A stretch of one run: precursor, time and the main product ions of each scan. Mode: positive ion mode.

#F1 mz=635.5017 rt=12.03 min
{175.1529, 129; 285.2269, 135; 307.2694, 138; 309.2826, 129; 330.2530, 446; 460.8574, 165; 496.4496, 245; 524.4667, 147; 632.4461, 129; 632.5287, 350; 633.4020, 174; 633.4745, 362; 633.5137, 428; 635.5016, 1000}

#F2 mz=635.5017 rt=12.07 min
{201.1576, 75; 309.2815, 87; 328.2400, 75; 330.2499, 198; 372.1064, 75; 527.4839, 121; 571.4973, 87; 617.4399, 77; 617.5513, 91; 632.5305, 285; 633.4252, 144; 633.4730, 461; 633.5456, 186; 635.5029, 1000}

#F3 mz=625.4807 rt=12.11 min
{97.1017, 64; 155.0857, 54; 179.1127, 55; 186.0772, 58; 229.9356, 45; 284.2952, 46; 355.0700, 76; 371.1084, 68; 607.4656, 73; 622.0270, 64; 622.4321, 119; 623.4108, 55; 623.4603, 436; 625.4787, 1000}

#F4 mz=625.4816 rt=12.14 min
{187.1550, 83; 198.1161, 80; 282.2624, 92; 287.6993, 96; 301.2130, 85; 346.1042, 85; 346.2562, 158; 621.4299, 96; 622.4425, 106; 622.4779, 94; 623.0472, 87; 623.4120, 140; 623.4714, 417; 625.4786, 1000}

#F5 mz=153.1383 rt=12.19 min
{124.0856, 50; 153.1409, 1000}

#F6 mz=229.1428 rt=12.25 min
{107.0619, 60; 119.9775, 242; 127.9640, 60; 163.9715, 69; 184.8976, 85; 188.0816, 63; 229.1422, 1000}

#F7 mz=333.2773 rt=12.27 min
{133.1025, 97; 149.0601, 143; 200.1738, 105; 208.1279, 89; 219.0281, 93; 240.2722, 215; 264.9876, 93; 271.1581, 127; 309.1906, 194; 322.7634, 211; 326.9073, 105; 331.2063, 101; 331.2374, 97; 333.2810, 1000}

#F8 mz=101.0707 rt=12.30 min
{100.0475, 92; 100.0756, 102; 100.7682, 37; 101.0702, 1000}

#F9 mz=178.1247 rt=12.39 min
{119.0497, 316; 163.0982, 100; 178.1219, 1000}

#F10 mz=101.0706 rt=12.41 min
{98.0083, 75; 101.0702, 1000}

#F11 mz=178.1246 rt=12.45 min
{119.0490, 237; 161.1070, 92; 178.1254, 1000}

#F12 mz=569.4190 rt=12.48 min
{83.0855, 33; 119.0487, 37; 164.9184, 36; 166.9172, 33; 234.1254, 47; 264.2741, 77; 265.2755, 49; 397.3831, 45; 520.5079, 37; 521.5993, 47; 548.5333, 84; 567.4017, 69; 567.4833, 45; 569.4186, 1000}

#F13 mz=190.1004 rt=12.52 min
{104.0103, 94; 120.0821, 103; 124.0826, 121; 147.9509, 85; 148.0862, 58; 149.0917, 130; 151.1098, 72; 172.0867, 76; 190.0976, 1000}

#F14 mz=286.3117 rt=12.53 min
{107.0474, 137; 210.8919, 167; 212.8848, 90; 230.8958, 107; 233.8816, 107; 243.8716, 142; 246.8752, 159; 261.8838, 167; 262.8957, 99; 263.8875, 124; 279.8862, 155; 279.9184, 185; 284.3310, 163; 286.3114, 1000}

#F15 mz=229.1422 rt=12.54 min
{85.8772, 84; 145.9420, 95; 148.0894, 99; 163.9641, 88; 188.9869, 92; 189.1142, 95; 202.8837, 62; 211.1299, 81; 229.1416, 1000}

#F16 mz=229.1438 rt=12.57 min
{109.0769, 59; 148.0895, 94; 163.9697, 30; 172.0849, 53; 184.8957, 53; 188.1269, 41; 189.1109, 39; 219.9626, 39; 229.1419, 1000}

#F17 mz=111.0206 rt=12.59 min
{88.0032, 846; 89.0016, 197; 93.0049, 197; 94.0269, 197; 97.0094, 727; 98.0088, 735; 99.0533, 154; 101.0132, 410; 102.9583, 179; 106.0165, 1000; 106.1377, 145; 109.0176, 367}

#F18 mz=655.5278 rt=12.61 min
{228.1345, 11; 346.2554, 23; 487.2607, 11; 505.4485, 11; 571.5137, 28; 617.5612, 31; 618.5554, 13; 619.5673, 11; 637.5372, 15; 652.5051, 36; 652.5750, 11; 653.5111, 144; 653.6130, 11; 655.5264, 1000}

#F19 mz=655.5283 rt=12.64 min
{133.1007, 13; 189.1675, 11; 247.1420, 11; 355.2684, 11; 423.3656, 13; 573.5401, 15; 596.2405, 12; 617.5378, 31; 618.5477, 15; 635.5496, 15; 651.9527, 11; 652.5085, 60; 653.5135, 104; 655.5275, 1000}

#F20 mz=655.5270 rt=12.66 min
{124.0866, 19; 175.1509, 27; 249.1949, 17; 293.2454, 21; 407.3299, 15; 549.4768, 18; 574.5526, 17; 617.5417, 38; 618.5557, 17; 652.4807, 24; 652.5280, 22; 653.4431, 20; 653.5078, 101; 655.5302, 1000}

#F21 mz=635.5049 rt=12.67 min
{307.2651, 90; 328.2394, 187; 331.2655, 108; 419.3890, 125; 505.4368, 111; 525.4723, 261; 543.4903, 138; 632.4832, 149; 632.5223, 159; 632.5656, 90; 633.4424, 157; 633.5043, 377; 633.5419, 211; 635.5016, 1000}

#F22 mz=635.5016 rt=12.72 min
{137.0909, 103; 319.2388, 56; 330.2384, 81; 525.4653, 76; 543.4791, 119; 586.5422, 59; 617.5294, 69; 617.5638, 63; 632.4493, 60; 632.5413, 175; 633.4166, 93; 633.4911, 245; 633.5410, 267; 635.5046, 1000}

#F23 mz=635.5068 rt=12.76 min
{279.2291, 55; 309.2787, 49; 324.1990, 59; 328.2421, 171; 330.2630, 65; 525.4597, 48; 526.4929, 47; 543.4730, 115; 632.4615, 84; 632.5094, 113; 633.4374, 96; 633.4927, 158; 633.5590, 148; 635.5031, 1000}

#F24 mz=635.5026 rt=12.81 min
{81.0235, 49; 157.1302, 60; 284.2725, 52; 328.2436, 69; 330.2460, 88; 396.9309, 61; 543.4714, 91; 615.5220, 64; 632.4910, 101; 632.5355, 91; 632.5714, 69; 633.4084, 69; 633.5106, 370; 635.5014, 1000}

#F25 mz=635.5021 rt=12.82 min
{101.0716, 65; 309.2651, 55; 328.2365, 82; 525.4698, 59; 543.4957, 62; 615.5501, 49; 617.5475, 121; 632.4398, 115; 632.5181, 77; 632.9140, 66; 633.3907, 47; 633.4305, 75; 633.4997, 213; 635.5004, 1000}

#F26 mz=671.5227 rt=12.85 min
{195.0363, 37; 217.9028, 59; 263.1622, 48; 267.2301, 37; 295.1820, 43; 347.2610, 45; 365.2661, 36; 479.4270, 37; 640.5369, 45; 668.4939, 43; 669.4266, 114; 669.5101, 346; 669.6440, 46; 671.5219, 1000}

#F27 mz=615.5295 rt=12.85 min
{109.1010, 53; 123.1182, 60; 133.0993, 51; 223.1279, 88; 356.2230, 60; 473.3917, 78; 585.5013, 64; 611.8692, 66; 612.4567, 84; 612.5145, 70; 613.3501, 56; 613.4705, 151; 613.5227, 522; 615.5316, 1000}

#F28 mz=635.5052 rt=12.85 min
{258.1181, 55; 261.2174, 71; 328.2424, 84; 330.2590, 65; 436.4250, 60; 525.4450, 66; 525.4761, 68; 618.5557, 120; 632.4415, 62; 632.5345, 130; 633.4177, 85; 633.4933, 290; 633.5231, 316; 635.5013, 1000}

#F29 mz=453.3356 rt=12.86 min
{113.1344, 33; 126.0429, 43; 128.0252, 49; 141.0227, 35; 187.0075, 42; 187.0390, 426; 188.0401, 42; 219.2062, 32; 292.9725, 32; 296.1682, 35; 408.2994, 28; 439.4846, 38; 451.3013, 46; 453.3321, 1000}

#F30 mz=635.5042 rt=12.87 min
{280.2339, 57; 309.2813, 49; 421.3709, 57; 525.4597, 91; 527.4775, 63; 543.4799, 131; 544.4851, 49; 545.4904, 50; 632.4885, 69; 632.5246, 86; 633.1274, 90; 633.4272, 76; 633.5120, 481; 635.5008, 1000}

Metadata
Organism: Mus musculus
Instrument: maXis
Method: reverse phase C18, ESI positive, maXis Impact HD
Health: NASH, HCC, CD8KO
Time: 11 months
Genotype: Cd8a knockout
Extract: ethanol-water (9:1)
Treatment: high-fat diet
Strain: C57Bl/6
Antibiotics: none
Material: feces
Data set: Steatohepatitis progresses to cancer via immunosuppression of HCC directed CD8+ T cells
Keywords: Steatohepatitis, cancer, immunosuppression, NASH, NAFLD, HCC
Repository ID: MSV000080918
